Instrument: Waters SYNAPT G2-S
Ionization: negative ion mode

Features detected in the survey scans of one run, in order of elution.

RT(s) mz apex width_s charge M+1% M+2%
485 1036.951 5.6e3 7 - - -
485 983.268 5.2e3 8 - - -
485 114.677 5.1e3 6 - - -
485 980.529 4.8e3 6 - - -
485 980.216 4.8e3 5 - - -
485 1165.634 4.4e3 9 2 143 -
485 1097.121 3.7e3 7 - - -
486 1167.006 2.8e4 8 2 141 -
486 1167.696 2.2e4 9 2 201 -
486 1166.943 1.8e4 9 - - -
486 1037.783 1.7e4 7 3 109 -
486 1098.241 1.7e4 9 - - -
486 1098.948 1.5e4 9 1 81 -
486 515.251 1.4e4 5 - - -
486 1037.169 1.3e4 5 3 263 -
486 489.178 1.2e4 6 - - -
486 315.160 1.2e4 10 - - -
486 1164.502 1.2e4 10 1 44 70
486 1037.897 1.1e4 8 3 240 -
486 933.555 1.0e4 7 - - -
486 933.704 1.0e4 6 - - -
486 432.227 8.4e3 10 - - -
486 1096.069 8.2e3 12 - - -
486 1164.752 8.0e3 6 - - -
486 320.154 6.7e3 5 - - -
486 114.654 6.6e3 7 - - -
486 114.788 6.4e3 7 - - -
486 545.261 5.8e3 7 - - -
486 114.668 5.6e3 8 - - -
486 114.725 5.5e3 8 - - -
486 114.688 5.3e3 9 - - -
486 284.151 4.8e3 6 - - -
486 1096.245 4.5e3 10 - - -
486 1096.888 4.4e3 6 - - -
486 1164.881 4.4e3 8 2 124 -
488 831.335 2.0e4 5 1 43 -
488 463.163 1.4e4 6 - - -
488 1164.573 1.1e4 12 - - -
488 335.186 1.1e4 12 - - -
488 1096.132 9.4e3 6 - - -
488 1035.063 8.9e3 10 - - -
488 114.704 7.5e3 9 - - -
488 1035.174 7.2e3 9 - - -
488 1035.286 6.8e3 8 - - -
488 1096.183 6.4e3 7 - - -
488 1164.822 6.4e3 8 - - -
488 393.116 6.1e3 8 - - -
488 1035.228 6.0e3 7 - - -
488 114.765 5.7e3 5 - - -
488 1097.540 5.4e3 8 - - -
488 114.734 5.1e3 8 - - -
488 437.147 5.0e3 15 - - -
489 1168.760 1.5e4 10 1 33 -
489 334.134 1.2e4 8 - - -
489 399.131 1.2e4 7 - - -
489 427.163 9.3e3 7 - - -
489 1168.829 8.7e3 8 1 58 -
489 1164.699 8.7e3 12 1 52 -
489 1095.962 8.4e3 7 - - -
489 449.147 8.2e3 4 - - -
489 1164.638 8.0e3 12 - - -
489 407.173 7.3e3 14 - - -
489 164.107 6.5e3 8 - - -
489 114.718 6.1e3 8 - - -
489 369.228 3.3e3 15 - - -
490 433.246 2.7e4 6 1 23 -
490 695.309 1.9e4 5 - - -
490 709.289 1.8e4 5 - - -
490 397.188 1.4e4 5 - - -
490 337.203 1.2e4 5 - - -
490 1035.119 7.5e3 11 - - -
490 697.309 7.2e3 4 - - -
490 405.157 6.8e3 6 - - -
490 711.289 6.1e3 4 - - -
490 835.366 5.0e3 4 - - -
490 332.118 4.4e3 7 - - -
490 558.140 4.3e3 8 - - -
490 477.179 4.1e3 13 - - -
491 367.050 1.6e4 11 - - -
491 683.260 1.5e4 10 1 36 -
491 585.205 9.2e3 4 - - -
491 429.177 7.0e3 53 - - -
491 373.188 6.7e3 7 - - -
491 305.177 6.0e3 5 - - -
491 771.284 5.8e3 8 - - -
491 317.141 4.2e3 24 - - -
491 383.082 4.0e3 12 - - -
491 243.124 3.9e3 9 - - -
491 266.141 3.9e3 5 - - -
491 403.162 3.6e3 9 - - -
492 423.168 2.9e4 6 1 26 -
492 513.237 2.5e4 5 1 28 -
492 203.129 1.3e4 5 - - -
492 431.194 1.1e4 14 - - -
492 275.060 9.1e3 14 - - -
492 419.229 9.1e3 17 - - -
492 321.193 8.5e3 6 - - -
492 447.223 8.1e3 14 - - -
492 373.224 8.0e3 4 - - -
492 416.097 6.3e3 8 - - -
492 407.081 6.1e3 9 - - -
492 639.270 5.0e3 5 - - -
492 376.145 4.4e3 14 - - -
492 359.151 4.3e3 6 - - -
492 459.225 4.0e3 12 - - -
492 430.218 3.9e3 12 - - -
492 470.213 3.4e3 7 - - -
492 373.151 3.4e3 6 - - -
492 467.231 3.2e3 6 - - -
492 368.118 3.1e3 7 - - -
493 495.262 2.9e4 9 - - -
493 453.215 2.1e4 4 - - -
493 228.049 1.6e4 4 - - -
493 599.112 1.3e4 9 1 32 -
493 151.076 6.9e3 7 - - -
493 641.285 6.6e3 7 - - -
493 348.151 6.1e3 9 - - -
493 349.090 6.0e3 14 - - -
493 309.146 5.9e3 6 - - -
493 421.152 5.9e3 36 - - -
493 292.123 5.6e3 7 - - -
493 193.035 5.2e3 8 - - -
493 551.199 4.4e3 4 - - -
493 583.117 4.0e3 4 - - -
494 387.168 2.7e4 7 - - -
494 537.238 2.2e4 7 1 29 -
494 406.210 1.8e4 5 - - -
494 515.090 1.1e4 9 - - -
494 471.225 9.7e3 5 - - -
494 260.097 9.0e3 8 - - -
494 527.210 8.9e3 6 - - -
494 499.077 8.7e3 5 - - -
494 627.234 8.5e3 5 - - -
494 819.336 8.4e3 4 - - -
494 272.097 7.9e3 9 - - -
494 364.145 6.6e3 6 - - -
494 464.157 5.0e3 4 - - -
494 291.161 4.2e3 5 - - -
494 483.262 3.9e3 7 - - -
495 409.189 2.8e4 6 1 24 -
495 361.167 2.3e4 6 - - -
495 597.132 2.2e4 9 1 31 -
495 436.054 2.0e4 4 - - -
495 571.117 1.6e4 62 1 29 -
495 503.196 1.6e4 6 1 29 -
495 368.136 1.5e4 4 - - -
495 524.255 1.5e4 7 - - -
495 477.216 1.4e4 7 1 29 -
495 242.140 1.2e4 5 - - -
495 262.112 1.1e4 8 - - -
495 353.035 1.1e4 12 - - -
495 245.140 1.1e4 8 - - -
495 299.166 1.0e4 4 - - -
495 603.185 9.5e3 4 - - -
495 283.156 8.1e3 8 - - -
495 413.148 7.9e3 4 - - -
495 755.287 6.6e3 6 - - -
495 443.228 6.5e3 12 - - -
495 411.167 6.5e3 33 - - -
495 609.095 4.2e3 34 - - -
495 607.080 4.0e3 7 - - -
495 237.150 3.9e3 4 - - -
495 303.146 3.4e3 4 - - -
495 495.188 3.2e3 5 - - -
496 501.074 1.9e4 59 1 22 -
496 393.176 1.4e4 5 - - -
496 256.156 1.2e4 4 - - -
496 591.225 9.5e3 4 - - -
496 377.182 8.3e3 12 - - -
496 437.184 8.0e3 7 - - -
496 359.136 6.6e3 7 - - -
496 625.163 6.6e3 6 - - -
496 325.131 6.3e3 4 - - -
496 378.196 5.3e3 21 - - -
496 378.075 5.2e3 7 - - -
496 263.006 4.9e3 13 - - -
496 289.075 4.6e3 10 - - -
496 318.140 4.6e3 6 - - -
496 305.119 4.4e3 4 - - -
496 457.060 4.3e3 4 - - -
496 320.153 3.9e3 4 - - -
496 485.242 3.9e3 13 - - -
496 399.204 3.8e3 8 - - -
496 281.140 3.7e3 5 - - -
496 325.073 3.7e3 5 - - -
496 542.234 3.6e3 7 - - -
496 287.151 3.3e3 12 - - -
497 355.121 2.7e4 8 1 26 -
497 575.088 2.0e4 5 1 31 -
497 373.098 1.7e4 4 - - -
497 465.179 1.5e4 14 1 30 -
497 555.228 1.4e4 4 - - -
497 340.096 1.4e4 9 1 27 -
497 331.156 1.4e4 5 - - -
497 431.230 1.2e4 5 - - -
497 517.175 8.5e3 6 - - -
497 479.231 8.0e3 10 - - -
497 604.283 6.5e3 11 - - -
497 515.286 6.4e3 8 - - -
497 191.020 6.2e3 32 - - -
